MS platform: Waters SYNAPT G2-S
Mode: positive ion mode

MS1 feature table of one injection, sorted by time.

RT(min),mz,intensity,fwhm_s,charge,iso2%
4.29,124.022,5.6e2,11,-,-
4.29,353.126,5.0e2,21,-,-
4.29,338.139,4.6e2,11,-,-
4.31,437.198,6.0e2,19,-,-
4.31,329.077,5.8e2,64,-,-
4.31,215.088,5.5e2,25,-,-
4.33,294.139,6.9e2,14,-,-
4.33,415.247,6.1e2,15,-,-
4.33,375.064,5.4e2,9,-,-
4.33,780.140,5.4e2,11,-,-
4.35,346.199,1.0e3,93,-,-
4.35,359.108,7.5e2,16,-,-
4.35,405.206,6.5e2,62,-,-
4.35,275.072,4.4e2,5,-,-
4.37,290.137,8.1e2,82,-,-
4.37,345.082,7.4e2,12,-,-
4.37,376.209,5.7e2,12,-,-
4.37,459.298,5.0e2,13,-,-
4.37,400.209,5.0e2,17,-,-
4.37,370.198,4.9e2,9,-,-
4.39,334.064,9.8e2,30,-,-
4.39,204.099,6.5e2,21,-,-
4.39,368.175,6.2e2,26,-,-
4.40,276.088,1.1e3,19,-,-
4.40,468.382,1.1e3,56,-,-
4.40,424.356,6.5e2,25,-,-
4.40,203.034,5.5e2,24,-,-
4.40,114.090,4.5e2,29,-,-
4.40,418.146,4.2e2,14,-,-
4.42,415.166,7.3e2,92,-,-
4.42,547.351,5.6e2,56,-,-
4.42,104.069,5.5e2,45,-,-
4.42,354.279,4.1e2,17,-,-
4.44,313.154,9.1e2,59,-,-
4.44,124.074,9.0e2,41,-,-
4.44,294.142,6.6e2,19,-,-
4.44,379.129,5.1e2,13,-,-
4.44,166.105,4.9e2,7,-,-
4.44,213.090,4.0e2,7,-,-
4.45,365.150,8.8e2,30,-,-
